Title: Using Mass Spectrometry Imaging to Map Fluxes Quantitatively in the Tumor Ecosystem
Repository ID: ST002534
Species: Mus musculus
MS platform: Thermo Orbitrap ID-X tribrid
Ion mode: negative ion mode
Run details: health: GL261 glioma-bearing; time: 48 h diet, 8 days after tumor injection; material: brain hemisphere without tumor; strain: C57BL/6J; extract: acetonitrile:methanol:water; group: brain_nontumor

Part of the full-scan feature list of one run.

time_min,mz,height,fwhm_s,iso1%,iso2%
8.81,159.894,2.2e3,21,-,-
8.81,131.035,1.7e3,10,-,-
8.84,338.989,3.1e4,12,13,11
8.84,345.009,2.9e4,12,-,-
8.84,341.999,2.0e4,10,19,26
8.84,350.914,1.9e4,71,-,-
8.84,520.975,5.7e3,10,-,-
8.84,172.001,4.2e3,12,-,-
8.84,514.954,4.2e3,12,-,-
8.84,168.991,3.7e3,10,-,-
8.84,170.496,2.6e3,10,-,-
8.84,107.934,2.4e3,23,-,-
8.84,394.886,2.3e3,29,-,-
8.84,91.040,2.3e3,15,-,-
8.84,189.004,2.2e3,23,-,-
8.87,86.975,3.5e4,19,-,-
8.87,251.041,7.2e3,14,-,-
8.87,157.949,7.2e3,31,-,-
8.87,162.893,4.4e3,19,-,-
8.87,517.964,3.9e3,12,-,-
8.87,702.843,2.4e3,19,-,-
8.87,156.895,2.2e3,19,-,-
8.91,92.035,2.9e4,17,-,-
8.91,158.950,6.6e3,8,-,-
8.91,96.977,5.2e3,17,-,-
8.91,207.051,4.3e3,12,-,-
8.91,90.028,3.8e3,12,-,-
8.91,160.893,2.9e3,17,-,-
8.94,138.935,7.5e3,75,-,-
8.94,157.123,4.6e3,12,-,-
8.97,116.928,2.1e4,10,-,-
8.97,232.536,9.9e3,11,15,-
8.97,92.022,5.8e3,12,-,-
8.97,465.078,5.6e3,11,-,-
8.97,235.045,4.8e3,10,-,-
8.97,100.986,4.7e3,46,-,-
8.97,471.097,4.1e3,10,29,18
8.97,91.031,3.8e3,21,-,-
8.97,376.023,3.5e3,10,-,-
8.97,121.041,3.5e3,88,-,-
8.97,470.095,3.3e3,10,-,-
8.97,234.042,3.2e3,10,-,-
8.97,231.533,3.1e3,10,-,-
8.97,372.010,2.8e3,10,-,-
8.97,373.013,2.7e3,10,-,-
8.97,74.025,2.4e3,27,-,-
8.97,111.009,2.3e3,19,-,-
8.97,368.999,2.3e3,10,-,-
8.97,469.091,2.2e3,11,-,-
8.97,641.041,2.1e3,8,-,-
8.97,233.540,2.0e3,10,-,-
8.97,124.040,1.8e3,11,-,-
8.97,203.020,1.8e3,10,-,-
9.00,526.887,2.8e4,15,-,-
9.00,93.001,2.7e4,19,-,-
9.00,267.962,2.0e4,10,-,-
9.00,264.952,1.1e4,10,15,18
9.00,466.082,8.9e3,10,23,-
9.00,237.025,8.7e3,13,14,-
9.00,83.025,6.1e3,21,-,-
9.00,232.035,6.1e3,11,25,-
9.00,140.983,4.3e3,11,-,-
9.00,464.074,3.6e3,10,-,-
9.00,234.543,3.5e3,10,-,-
9.00,106.965,3.2e3,11,-,-
9.00,169.985,2.5e3,10,-,-
9.00,196.926,2.3e3,27,-,-
9.00,166.975,1.7e3,10,-,-
9.03,88.988,5.3e3,27,-,-
9.03,443.925,3.6e3,11,-,-
9.03,159.985,2.3e3,8,-,-
9.03,117.019,2.2e3,8,-,-
9.03,440.917,1.8e3,11,-,-
9.06,99.926,7.9e3,9,-,-
9.06,320.978,5.7e3,10,-,-
9.06,85.030,4.0e3,31,-,-
9.06,234.920,3.9e3,31,-,-
9.06,192.023,3.5e3,17,-,-
9.06,179.029,2.7e3,6,-,-
9.06,163.025,2.6e3,11,-,-
9.06,178.026,2.3e3,8,-,-
9.06,454.020,2.0e3,15,-,-
9.06,78.967,1.8e3,9,-,-
9.10,92.034,2.9e4,9,-,-
9.10,117.929,4.2e3,9,-,-
9.10,129.019,3.2e3,15,-,-
9.10,173.009,3.1e3,21,-,-
9.10,179.056,2.7e3,9,-,-
9.10,107.934,2.3e3,8,-,-
9.10,134.036,2.1e3,11,-,-
9.10,476.003,2.0e3,17,-,-
9.13,585.049,4.4e3,11,27,25
9.13,75.009,4.3e3,43,-,-
9.13,629.985,3.1e3,13,-,-
9.13,124.040,2.1e3,27,-,-
9.13,244.872,1.9e3,17,-,-
9.16,116.927,1.1e4,8,-,-
9.16,173.495,5.3e3,64,-,-
9.16,195.906,5.0e3,13,-,-
9.16,237.008,4.2e3,9,-,-
9.16,272.883,3.1e3,15,-,-
9.16,148.040,3.0e3,76,-,-
9.16,272.888,2.4e3,25,-,-
9.16,226.861,2.3e3,15,-,-
9.16,114.934,2.0e3,19,-,-
9.16,93.009,1.9e3,17,-,-
9.16,118.927,1.7e3,11,-,-
9.16,196.895,1.7e3,15,-,-
9.16,327.346,1.7e3,25,68,-
9.16,192.911,1.6e3,21,-,-
9.19,521.983,1.3e4,13,11,-
9.19,89.024,1.3e4,17,-,-
9.19,256.872,3.4e3,23,-,-
9.19,194.903,1.9e3,8,-,-
9.19,334.849,1.8e3,15,-,-
9.19,543.953,1.7e3,8,-,-
9.22,86.975,2.7e4,8,-,-
9.22,338.989,8.2e3,11,-,-
9.22,521.986,7.1e3,11,21,-
9.22,105.936,5.3e3,42,-,-
9.22,87.009,3.9e3,8,-,-
9.22,85.029,3.4e3,21,-,-
9.22,514.954,1.8e3,11,-,-
9.22,179.056,1.8e3,8,-,-
9.25,90.971,4.7e3,50,-,-
9.25,272.934,4.3e3,71,-,-
9.25,168.991,3.2e3,10,-,-
9.25,326.845,2.5e3,35,-,-
9.25,74.025,2.3e3,8,-,-
9.25,77.970,1.8e3,12,-,-
9.29,92.034,3.0e4,27,-,-
9.29,102.056,3.4e3,38,-,-
9.32,86.975,2.5e4,156,-,-
9.32,92.022,6.7e3,19,-,-
9.32,173.496,5.1e3,23,-,-
9.32,75.962,5.0e3,29,-,-
9.32,93.019,4.8e3,52,-,-
9.32,608.884,3.1e3,44,-,-
9.32,93.009,2.5e3,10,-,-
9.32,528.890,1.7e3,33,-,-
9.32,527.888,1.7e3,37,-,-
9.35,100.986,6.1e3,37,-,-
9.35,91.031,3.2e3,19,-,-
9.35,281.249,2.9e3,108,-,-
9.35,87.003,2.4e3,25,-,-
9.35,231.015,2.3e3,8,-,-
9.35,111.009,2.3e3,10,-,-
9.35,655.864,2.1e3,33,-,-
9.35,116.035,2.0e3,29,-,-
9.38,123.902,7.2e3,21,-,-
9.38,560.839,2.0e3,29,-,-
9.38,179.056,1.8e3,12,-,-
9.38,748.771,1.6e3,29,-,-
9.42,83.025,6.4e3,17,-,-
9.42,125.900,3.5e3,25,-,-
9.42,748.779,1.7e3,23,-,-
9.45,158.950,6.1e3,12,-,-
9.45,157.123,4.6e3,46,-,-
9.45,98.025,4.1e3,80,-,-
9.45,121.029,3.9e3,29,-,-
9.45,118.918,2.0e3,14,-,-
9.45,115.040,1.9e3,54,-,-
9.45,434.833,1.9e3,38,-,-
9.48,92.025,3.6e3,60,-,-
9.48,726.797,3.5e3,18,-,-
9.48,80.965,2.9e3,56,-,-
9.48,626.841,2.1e3,23,-,-
9.48,74.025,1.9e3,14,-,-
9.51,99.926,1.2e4,8,-,-
9.51,174.988,8.2e3,12,-,-
9.51,234.920,7.5e3,45,-,-
9.51,195.906,3.3e3,12,-,-
9.51,452.844,1.9e3,47,-,-
9.54,725.811,1.8e3,10,-,-
9.58,91.040,2.8e3,16,-,-
9.58,124.040,2.2e3,27,-,-
9.58,74.025,2.1e3,14,-,-
9.58,118.918,2.0e3,18,-,-
9.58,142.051,1.7e3,8,-,-
9.58,746.806,1.6e3,16,-,-
9.61,125.900,3.4e3,27,-,-
9.61,156.952,3.0e3,16,-,-
9.61,96.009,1.9e3,8,-,-
9.61,78.961,1.6e3,14,-,-
9.61,102.020,1.6e3,27,-,-
9.64,93.001,3.2e4,29,-,-
9.64,92.034,3.1e4,21,-,-
9.64,95.980,8.6e3,114,-,-
9.64,96.960,6.9e3,12,-,-
9.64,105.936,6.4e3,25,-,-
9.64,196.036,3.7e3,19,-,-
9.64,130.087,3.0e3,10,-,-
9.64,117.019,2.9e3,14,-,-
9.64,87.003,2.6e3,14,-,-
9.64,116.959,1.7e3,33,-,-
9.67,175.960,7.6e3,8,-,-
9.67,158.950,6.0e3,37,-,-
9.67,112.937,4.5e3,8,-,-
9.67,88.988,4.5e3,19,-,-
9.67,144.975,3.6e3,37,-,-
9.67,195.033,3.4e3,16,-,-
9.67,236.920,2.9e3,139,-,-
9.67,326.845,2.1e3,16,27,-
9.67,101.061,1.7e3,33,-,-
9.67,388.876,1.6e3,62,-,-
9.67,637.830,1.6e3,49,-,-
9.71,100.986,6.4e3,23,-,-
9.71,414.859,6.3e3,49,-,-
9.71,570.848,6.1e3,45,-,-
9.71,134.047,4.8e3,25,-,-
9.71,200.953,3.8e3,12,-,-
9.71,434.833,2.4e3,18,-,-
9.71,390.878,2.0e3,18,-,-
9.71,116.035,2.0e3,12,-,-
9.71,760.896,2.0e3,19,-,-
9.71,748.778,1.8e3,27,-,-
9.74,192.023,1.7e3,31,-,-
9.77,91.021,2.7e4,14,-,-
9.77,112.937,8.2e3,10,-,-
9.77,286.057,2.0e3,12,-,-
9.77,304.067,1.8e3,10,-,-
9.80,548.867,2.2e4,180,-,-
9.80,76.969,9.8e3,16,-,-
9.80,572.811,7.0e3,78,-,-
9.80,90.028,4.6e3,12,-,-
9.80,102.056,2.9e3,21,-,-
9.80,666.856,1.7e3,49,-,-
9.84,123.902,8.3e3,25,-,-
9.84,121.041,3.8e3,20,-,-
9.84,107.934,3.7e3,41,-,-
9.84,200.953,2.9e3,8,-,-
9.84,162.982,2.5e3,45,-,-
9.84,310.079,2.3e3,10,-,-
9.84,74.025,2.0e3,12,-,-
9.87,93.001,3.2e4,12,-,-
9.87,320.062,1.3e4,12,16,-
9.87,133.014,8.9e3,20,-,-
9.87,105.936,8.2e3,31,-,-
9.87,88.040,7.0e3,19,-,-
9.87,496.027,6.4e3,12,-,-
9.87,329.093,6.4e3,10,-,-
9.87,96.970,6.3e3,23,-,-
9.87,83.025,5.8e3,21,-,-
9.87,328.089,5.6e3,8,-,-
9.87,302.052,4.9e3,10,-,-
9.87,327.086,4.7e3,10,-,-
9.87,330.096,4.5e3,12,-,-
9.87,75.962,4.3e3,25,-,-
9.87,91.031,3.4e3,12,-,-
9.87,326.082,3.0e3,10,-,-
9.87,80.965,3.0e3,21,-,-
9.87,325.079,2.8e3,10,-,-
9.87,331.099,2.8e3,10,-,-
9.87,504.054,2.5e3,10,-,-
9.87,311.082,2.4e3,8,-,-
9.87,77.970,2.3e3,35,-,-
9.87,505.057,2.3e3,10,-,-
9.87,117.019,2.2e3,21,-,-
9.87,506.060,1.8e3,8,-,-
9.87,173.009,1.8e3,59,-,-
9.87,129.019,1.7e3,33,-,-
9.87,503.051,1.7e3,8,-,-
9.90,85.030,4.5e3,55,-,-
9.90,195.033,2.3e3,12,-,-
9.90,80.975,1.7e3,55,-,-
9.93,166.054,7.2e3,54,-,-
9.93,87.009,5.3e3,33,-,-
9.93,173.495,5.1e3,23,-,-
9.93,91.040,3.7e3,33,-,-
9.93,102.056,3.1e3,16,-,-
9.93,200.953,2.3e3,14,-,-
9.93,116.035,2.2e3,23,-,-
9.93,746.805,1.9e3,10,-,-
9.97,99.926,2.7e4,6,-,-
9.97,75.009,3.6e3,25,-,-
9.97,130.087,3.5e3,23,-,-
9.97,179.056,2.3e3,20,-,-
9.97,142.051,1.8e3,23,-,-
10.00,175.960,8.7e3,41,-,-
10.00,74.025,2.3e3,20,-,-
10.00,632.782,1.6e3,25,-,-
10.03,107.934,3.5e3,12,-,-
10.03,121.029,2.9e3,31,-,-
10.03,461.867,2.6e3,31,-,-
10.03,196.036,2.2e3,37,-,-
10.03,118.918,2.1e3,20,-,-
10.06,117.929,1.3e4,8,-,-
10.06,195.906,1.1e4,8,-,-
10.06,272.883,1.0e4,6,-,-
10.06,154.947,6.2e3,12,-,-
10.06,351.311,5.7e3,20,-,-
10.06,172.958,5.6e3,14,-,-
10.06,245.879,5.0e3,12,-,-
10.06,114.934,4.4e3,14,-,-
10.06,192.911,3.5e3,12,-,-
10.06,100.926,3.0e3,16,-,-
10.06,403.832,2.3e3,14,-,-
10.06,93.009,2.2e3,39,-,-
10.06,248.887,1.7e3,16,-,-
10.06,352.859,1.6e3,27,-,-
10.10,196.976,3.1e3,12,-,-
10.13,92.034,2.8e4,47,-,-
10.13,83.025,6.4e3,23,-,-
10.13,125.900,2.9e3,10,-,-
10.13,96.009,2.2e3,51,-,-
10.16,726.793,3.4e3,23,-,-
10.23,88.040,6.8e3,41,-,-
10.23,87.003,2.3e3,23,-,-
10.26,92.022,7.5e3,59,-,-
10.26,175.960,7.2e3,20,-,-
10.26,118.999,2.9e3,8,-,-
10.26,91.031,2.7e3,14,-,-
10.26,560.840,2.3e3,51,-,-
10.26,196.926,1.9e3,37,-,-
10.29,549.849,4.6e3,160,-,-
10.29,96.970,4.2e3,10,-,-
10.29,92.025,3.7e3,33,-,-
10.29,200.953,2.7e3,14,-,-
10.29,179.056,2.5e3,23,-,-
10.29,594.792,2.3e3,20,-,-
10.29,659.810,1.9e3,18,-,-
10.33,93.001,3.1e4,25,-,-
10.33,100.986,7.2e3,35,-,-
10.33,75.962,4.6e3,33,-,-
10.33,90.028,4.1e3,18,-,-
10.33,91.040,3.5e3,19,-,-
10.33,74.025,2.2e3,8,-,-
10.36,90.971,3.9e3,39,-,-
10.39,350.914,1.4e4,27,-,-
10.39,76.969,7.8e3,20,-,-
10.39,91.031,3.2e3,18,-,-
10.39,117.019,2.4e3,39,-,-
10.39,702.850,2.0e3,20,-,-
10.42,392.877,2.4e4,207,-,-
10.42,133.014,7.1e3,23,-,-
10.42,572.812,6.9e3,135,-,-
10.42,550.831,6.0e3,68,-,-
10.42,96.970,4.7e3,8,-,-
10.42,724.832,3.3e3,39,-,-
10.42,148.040,3.2e3,14,-,-
10.42,608.885,3.2e3,45,-,-
10.42,102.056,3.0e3,25,-,-
10.42,142.051,2.3e3,29,-,-
10.42,197.040,2.3e3,29,-,-
10.42,760.898,2.1e3,43,-,-
10.42,326.845,2.0e3,19,-,-
10.42,470.854,1.9e3,43,-,-
10.42,124.040,1.8e3,31,-,-
10.42,97.041,1.6e3,21,-,-
10.42,94.001,1.6e3,23,-,-
10.46,166.054,6.4e3,25,-,-
10.46,130.087,3.1e3,33,-,-
10.46,179.056,2.2e3,20,-,-
10.46,135.045,2.1e3,96,-,-
10.46,482.845,1.8e3,25,-,-
10.49,350.914,1.5e4,20,-,-
10.52,94.990,7.9e3,53,-,-
10.52,96.960,5.8e3,20,-,-
10.52,93.019,5.5e3,14,-,-
10.55,238.892,3.9e3,12,-,-
10.55,75.009,3.9e3,25,-,-
10.55,154.947,2.2e3,23,-,-
10.55,116.035,2.1e3,8,-,-
10.55,84.009,1.6e3,61,-,-
10.59,96.009,1.9e3,14,-,-
10.62,123.902,1.1e4,57,-,-
10.62,175.961,5.8e3,12,-,-
10.62,93.009,2.4e3,16,-,-
10.62,74.025,2.4e3,18,-,-
10.62,124.040,2.0e3,12,-,-
10.62,97.041,1.8e3,20,-,-
10.62,113.024,1.7e3,14,-,-
10.62,196.926,1.7e3,12,-,-
10.65,133.014,6.7e3,14,-,-
10.65,83.025,6.3e3,16,-,-
10.65,88.988,3.9e3,57,-,-
10.65,80.965,2.7e3,16,-,-
10.65,200.953,2.7e3,74,-,-
10.65,87.003,2.4e3,12,-,-
10.65,116.072,2.1e3,76,-,-
10.65,129.019,1.6e3,59,-,-
10.68,100.986,7.4e3,12,-,-
10.68,121.041,3.6e3,45,-,-
10.68,121.029,3.0e3,27,-,-
10.68,746.808,2.5e3,22,-,-
10.68,162.982,1.9e3,8,-,-
10.68,80.963,1.7e3,65,-,-
10.68,610.797,1.7e3,47,-,-
10.68,147.030,1.6e3,14,-,-
10.72,194.906,1.3e4,12,-,-
10.72,158.950,5.1e3,35,-,-
10.72,434.833,2.4e3,135,-,-
10.72,74.025,2.2e3,14,-,-
10.72,166.957,1.9e3,43,-,-
10.72,171.139,1.7e3,20,-,-
10.72,74.994,1.6e3,45,-,-
10.75,96.977,5.9e3,223,-,-
10.75,93.019,5.3e3,30,-,-
10.75,212.913,4.4e3,238,-,-
10.75,724.831,3.1e3,28,-,-
